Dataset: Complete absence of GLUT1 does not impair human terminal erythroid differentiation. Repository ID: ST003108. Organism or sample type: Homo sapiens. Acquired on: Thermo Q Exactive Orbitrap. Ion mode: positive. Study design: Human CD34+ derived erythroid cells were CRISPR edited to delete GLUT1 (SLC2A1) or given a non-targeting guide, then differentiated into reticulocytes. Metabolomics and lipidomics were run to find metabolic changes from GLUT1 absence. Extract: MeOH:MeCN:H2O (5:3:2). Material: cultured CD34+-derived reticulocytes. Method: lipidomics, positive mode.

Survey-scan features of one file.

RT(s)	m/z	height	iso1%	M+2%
7	279.1479	9.0e3	-	-
7	1219.2326	8.6e3	-	-
8	169.0973	9.5e3	-	-
8	281.2474	1.0e4	-	-
8	140.0382	9.3e3	-	-
8	212.1645	9.1e3	-	-
8	144.0325	9.1e3	-	-
8	243.1591	8.7e3	-	-
8	341.1086	8.3e3	-	-
11	908.2530	1.6e4	-	-
20	191.0764	2.0e5	-	-
20	434.9763	1.9e5	-	-
20	392.8498	1.9e5	-	-
21	450.0178	1.9e5	-	-
21	344.9822	1.5e5	-	-
21	630.0702	1.4e5	-	-
22	348.0700	1.9e5	-	-
22	342.8779	1.7e5	-	-
22	206.1516	1.6e5	-	-
22	217.1426	1.5e5	-	-
22	247.0037	1.4e5	-	-
22	329.0065	1.2e5	-	-
22	395.2050	1.0e5	-	-
22	208.9819	9.5e4	-	-
22	465.9923	9.0e4	-	-
24	267.1224	1.4e5	-	-
24	378.9587	1.3e5	-	-
24	148.0603	9.1e4	-	-
24	415.1513	8.4e4	-	-
24	253.0852	7.7e4	-	-
24	379.2312	5.9e4	-	-
25	266.1514	1.6e5	-	-
25	166.0861	1.6e5	-	-
25	212.0430	1.4e5	-	-
25	168.9895	1.3e5	-	-
25	505.1983	7.8e4	-	-
25	186.9996	7.7e4	-	-
25	261.1094	7.6e4	-	-
25	130.0863	7.6e4	-	-
25	317.1720	7.5e4	-	-
25	140.9946	7.3e4	-	-
25	248.9557	5.7e4	-	-
25	272.0175	5.0e4	-	-
25	211.1690	4.8e4	-	-
25	243.0260	4.6e4	-	-
25	136.0617	3.6e4	-	-
26	221.0339	1.9e5	-	-
26	303.0368	1.7e5	-	-
26	437.1306	1.5e5	-	-
26	457.1982	1.0e5	-	-
26	252.1629	9.8e4	-	-
26	341.0032	7.6e4	-	-
26	249.1489	6.1e4	-	-
26	413.2658	4.8e4	-	-
26	441.2243	4.4e4	-	-
26	366.1321	3.6e4	-	-
27	235.1331	9.0e4	-	-
27	299.1571	7.3e4	-	-
27	269.1280	6.0e4	-	-
27	499.2454	4.8e4	-	-
29	170.0941	6.5e4	-	-
29	329.1491	4.6e4	-	-
29	426.9848	4.5e4	-	-
29	177.0910	3.2e4	-	-
29	320.1695	2.8e4	-	-
30	229.0472	8.7e4	-	-
30	451.2086	5.6e4	-	-
30	222.0050	4.6e4	-	-
30	206.0274	3.6e4	-	-
30	225.0583	3.6e4	-	-
30	508.9880	2.3e4	-	-
31	699.4054	1.5e5	-	-
31	387.1799	1.2e5	-	-
31	239.1263	1.0e5	-	-
31	372.2432	9.8e4	-	-
31	156.0787	5.0e4	-	-
31	362.7586	4.7e4	-	-
31	211.1331	2.2e4	-	-
34	419.2662	1.6e5	-	-
34	140.1045	1.3e5	-	-
34	469.3634	1.2e5	31	-
34	154.1200	1.1e5	-	-
34	179.1066	1.1e5	-	-
34	235.1853	4.0e4	-	-
34	233.0544	3.9e4	-	-
34	297.9257	3.4e4	-	-
34	179.0352	3.1e4	-	-
34	163.0753	1.9e4	-	-
35	287.2439	1.6e5	-	-
35	278.1876	9.0e4	-	-
35	295.2265	7.3e4	-	-
35	335.2192	4.6e4	-	-
35	277.2157	4.2e4	-	-
35	241.0359	3.4e4	-	-
35	279.1934	3.1e4	-	-
35	351.1928	2.8e4	-	-
37	439.3639	1.8e5	-	-
37	404.2193	1.6e5	-	-
37	223.0634	1.3e5	-	-
37	300.1986	8.1e4	-	-
37	389.2758	4.0e4	-	-
37	724.5097	3.4e4	-	-
37	263.1457	2.5e4	-	-
38	227.1275	2.0e5	-	-
38	149.0596	1.9e5	-	-
38	377.1631	1.9e5	-	-
38	283.1900	1.9e5	-	-
38	361.1856	1.8e5	-	-
38	381.1177	1.6e5	-	-
38	223.1326	1.4e5	-	-
38	413.0653	1.2e5	-	-
38	358.1685	1.2e5	-	-
38	459.0916	1.1e5	-	-
38	298.1871	1.1e5	-	-
38	443.1175	1.0e5	-	-
38	361.1147	8.7e4	-	-
38	569.1686	8.7e4	-	-
38	399.1442	8.7e4	-	-
38	567.3636	7.7e4	-	-
38	481.1461	7.2e4	-	-
38	377.1984	6.1e4	-	-
38	249.1847	5.6e4	-	-
38	429.0399	4.3e4	-	-
38	1176.2091	2.3e4	-	-
39	451.2209	8.6e4	-	-
39	510.2719	5.3e4	-	-
39	219.1379	2.9e4	-	-
40	453.3797	4.8e4	-	-
40	173.1284	3.1e4	-	-
42	280.9546	3.4e4	-	-
42	536.3350	2.6e4	-	-
42	233.1899	2.0e4	-	-
43	637.3452	1.2e5	-	-
43	621.3714	5.7e4	-	-
43	144.1019	1.9e4	-	-
44	211.1690	9.1e4	-	-
44	169.1334	3.8e4	-	-
44	193.1222	3.5e4	-	-
44	284.8884	2.2e4	-	-
44	308.9332	2.0e4	-	-
44	265.2382	1.9e4	-	-
44	289.1411	1.8e4	-	-
44	335.3702	1.5e4	-	-
46	146.1651	1.5e5	-	-
46	163.1112	1.4e5	-	-
46	188.1756	8.9e4	-	-
46	297.1590	8.5e4	-	-
46	219.1737	8.4e4	-	-
46	180.1470	6.0e4	-	-
46	1118.2414	3.2e4	-	-
46	984.2318	3.0e4	-	-
46	243.2179	2.7e4	-	-
46	405.0091	2.7e4	-	-
46	288.9920	2.7e4	-	-
46	245.2334	2.5e4	-	-
46	304.9657	2.5e4	-	-
46	129.1387	1.6e4	-	-
46	128.9535	1.5e4	-	-
47	357.2782	1.7e5	-	-
47	410.3259	1.1e5	-	-
47	167.0484	5.2e4	-	-
47	146.0811	4.2e4	-	-
47	227.1060	3.5e4	-	-
47	362.9570	3.5e4	-	-
47	278.9552	2.9e4	-	-
47	184.0455	2.6e4	-	-
47	182.0316	2.3e4	-	-
47	173.0780	1.9e4	-	-
47	283.9931	1.8e4	-	-
47	135.0838	1.7e4	-	-
47	155.1178	1.6e4	-	-
50	206.0774	3.6e4	-	-
50	223.0968	2.6e4	-	-
50	209.1279	1.6e4	-	-
51	703.2132	2.6e4	-	-
51	982.2774	2.3e4	-	-
51	451.3530	1.8e4	-	-
51	183.0978	1.3e4	-	-
52	776.2295	1.7e4	-	-
52	325.2005	1.5e4	-	-
52	1120.2392	1.5e4	-	-
53	409.3423	1.2e5	-	-
53	293.2093	2.2e4	-	-
53	139.0178	2.1e4	-	-
53	139.9146	2.0e4	-	-
53	269.2335	1.9e4	-	-
55	420.3316	2.0e5	24	-
55	318.3001	1.3e5	-	-
55	441.2610	9.8e4	24	-
55	464.3581	6.7e4	-	-
55	425.2872	4.1e4	-	-
55	199.0389	2.9e4	-	-
55	316.2119	1.3e4	-	-
55	139.1117	1.2e4	-	-
56	397.2349	1.5e5	18	-
56	540.4369	1.3e5	-	-
56	376.3055	1.2e5	19	-
56	381.2610	7.4e4	-	-
56	417.3320	7.2e4	-	-
56	191.1793	4.8e4	-	-
56	461.3581	4.3e4	-	-
56	183.0614	4.0e4	-	-
56	341.2686	3.4e4	-	-
56	151.0965	2.4e4	-	-
56	132.1020	1.6e4	-	-
56	209.1900	1.6e4	-	-
56	202.0558	1.4e4	-	-
56	968.2039	1.4e4	-	-
57	159.1685	1.0e5	-	-
57	185.0820	6.2e4	-	-
57	142.0349	5.9e4	-	-
57	158.0125	5.1e4	-	-
57	271.2265	4.4e4	-	-
57	200.0229	3.4e4	-	-
57	253.2160	3.0e4	-	-
57	419.7744	2.9e4	-	-
57	235.0497	2.7e4	-	-
57	1057.2803	2.6e4	-	-
57	838.5415	2.4e4	-	-
57	159.9700	1.8e4	-	-
57	445.1198	1.7e4	-	-
57	399.1775	1.5e4	-	-
57	151.0865	1.2e4	-	-
59	233.0542	5.5e4	-	-
59	222.0549	4.9e4	-	-
59	244.1029	4.4e4	-	-
59	370.2950	4.0e4	-	-
59	179.0352	3.3e4	-	-
59	172.9756	2.7e4	-	-
59	777.2303	1.2e4	-	-
60	244.2634	4.2e4	-	-
60	166.0514	4.1e4	-	-
60	270.3153	4.0e4	-	-
60	236.2371	3.7e4	-	-
60	156.1495	2.9e4	-	-
61	241.0857	1.4e5	-	-
61	234.0521	1.2e5	-	-
61	352.2244	9.2e4	-	-
61	241.0256	3.5e4	-	-
61	241.0493	2.3e4	-	-
61	199.1804	1.8e4	-	-
61	243.1183	1.6e4	-	-
61	232.0365	1.5e4	-	-
63	201.0022	2.7e4	-	-
63	250.0605	2.1e4	-	-
63	200.0040	2.0e4	-	-
63	230.1750	1.6e4	-	-
63	834.2148	1.4e4	-	-
63	183.1379	1.3e4	-	-
64	279.2316	1.1e5	19	-
64	1178.2079	2.8e4	-	-
64	985.2344	2.6e4	-	-
64	630.1938	2.0e4	-	-
64	776.2292	1.8e4	-	-
64	226.1801	1.5e4	-	-
64	210.1488	1.3e4	-	-
65	140.0018	1.5e5	-	-
65	246.1371	4.3e4	-	-
65	128.1071	4.0e4	-	-
65	203.0763	2.1e4	-	-
65	202.9941	1.9e4	-	-
65	199.1330	1.5e4	-	-
65	174.0310	1.4e4	-	-
65	255.1590	1.4e4	-	-
65	1022.3054	1.3e4	-	-
65	157.0971	1.3e4	-	-
65	172.0967	1.3e4	-	-
66	297.0822	1.3e5	-	-
66	186.0794	8.8e4	-	-
66	299.0615	4.8e4	-	-
66	225.0427	4.1e4	-	-
66	303.2315	4.1e4	-	-
66	224.0626	3.9e4	-	-
66	341.1084	3.1e4	-	-
66	260.0804	3.0e4	-	-
66	696.4434	2.9e4	-	-
66	143.0550	2.8e4	-	-
66	201.0627	2.7e4	-	-
66	294.1777	2.5e4	-	-
66	226.1091	2.2e4	-	-
66	178.1225	1.8e4	-	-
66	235.2055	1.7e4	-	-
66	152.1069	1.6e4	-	-
66	286.2376	1.4e4	-	-
68	277.2160	7.1e4	-	-
68	295.2266	7.1e4	-	-
68	1117.2427	3.2e4	-	-
68	365.1358	2.3e4	-	-
68	1179.2078	2.0e4	-	-
68	487.1879	1.7e4	-	-
68	197.1173	1.6e4	-	-
68	174.1124	1.6e4	-	-
68	219.0538	1.5e4	-	-
68	175.0009	1.4e4	-	-
68	311.1850	1.3e4	-	-
69	288.2532	6.2e4	-	-
69	235.1696	5.1e4	-	-
69	277.2385	2.7e4	-	-
69	1055.2971	1.9e4	-	-
69	309.2270	1.6e4	-	-
69	229.1435	1.6e4	-	-
69	375.2134	1.3e4	-	-
70	980.2770	2.8e4	-	-
70	242.0890	1.4e4	-	-
72	415.1517	2.8e4	-	-
72	399.1775	2.5e4	-	-
72	267.1953	1.6e4	-	-
73	254.2477	1.2e5	-	-
73	360.2295	8.2e4	23	-
73	416.1963	3.5e4	-	-
74	546.2827	1.8e5	-	-
74	583.3952	9.8e4	-	-
74	400.2220	8.1e4	-	-
74	221.1536	5.6e4	-	-
74	351.0991	5.5e4	-	-
74	272.2582	4.7e4	-	-
74	209.1277	1.7e4	-	-
74	142.1226	1.6e4	-	-
74	463.1305	1.5e4	-	-
76	469.2926	2.0e5	-	-
76	249.2048	8.6e4	-	-
76	366.2403	7.6e4	-	-
76	335.1251	6.7e4	-	-
76	290.2687	6.0e4	-	-
76	183.0098	3.3e4	-	-
76	199.0753	2.7e4	-	-
76	250.2526	2.3e4	-	-
76	245.2264	2.2e4	-	-
76	555.1761	1.9e4	-	-
76	223.1330	1.7e4	-	-
76	198.1966	1.4e4	-	-
77	297.2423	7.3e4	-	-
77	151.0965	4.9e4	-	-
77	163.1481	4.6e4	-	-
77	325.2737	2.9e4	-	-
77	228.2202	2.8e4	-	-
77	237.2212	2.6e4	-	-
78	267.1718	9.7e4	-	-
78	550.2775	7.2e4	30	-
78	440.3583	6.4e4	-	-
78	223.0966	6.1e4	-	-
78	281.2474	6.0e4	-	-
78	265.1434	5.4e4	-	-
78	161.0658	5.1e4	-	-
78	210.0841	3.3e4	-	-
78	192.0736	3.2e4	-	-
78	217.0255	2.1e4	-	-
78	232.0365	1.7e4	-	-
78	239.1641	1.6e4	-	-
80	281.1729	5.7e4	-	-
80	185.1172	4.0e4	-	-
80	249.0629	2.7e4	-	-
80	210.1965	2.0e4	-	-
80	273.1847	1.9e4	-	-
81	465.3450	7.5e4	-	-
81	231.0385	3.4e4	-	-
81	127.1231	2.4e4	-	-
81	221.1234	2.2e4	-	-
81	660.3523	2.1e4	-	-
81	264.1712	1.7e4	-	-
81	480.3216	1.5e4	-	-
82	754.4843	1.6e5	-	-
82	491.2768	1.2e5	-	-
82	399.2501	9.6e4	-	-
82	515.2773	8.7e4	-	-
82	291.2538	4.9e4	-	-
82	177.0433	4.5e4	-	-
82	391.7793	3.7e4	-	-
82	576.2932	3.6e4	-	-
82	190.0120	3.4e4	-	-
82	578.2727	3.2e4	-	-
82	457.3040	2.7e4	-	-
82	192.0072	2.1e4	-	-
82	1056.2888	2.1e4	-	-
82	474.2685	2.0e4	-	-
82	253.1798	1.7e4	-	-
82	199.1329	1.6e4	-	-
83	248.0650	5.0e4	-	-
83	176.9830	4.5e4	-	-
83	782.5511	4.4e4	-	-
83	233.1899	3.3e4	-	-
83	175.9852	2.8e4	-	-
83	449.2759	2.8e4	-	-
83	1177.2095	2.7e4	-	-
83	704.2108	2.2e4	-	-
83	897.5456	1.9e4	-	-
83	720.4105	1.8e4	-	-
83	163.1116	1.4e4	-	-
85	280.2634	1.4e5	21	-
85	632.1708	1.3e5	-	-
85	313.1431	1.1e5	27	-
85	298.2740	7.5e4	-	-
85	846.5479	6.3e4	49	-
85	881.5511	5.6e4	-	-
85	376.7745	3.3e4	-	-
85	263.2367	2.6e4	-	-
85	507.2855	2.3e4	-	-
85	277.2160	2.2e4	-	-
85	158.1175	2.1e4	-	-
85	197.1536	1.9e4	-	-
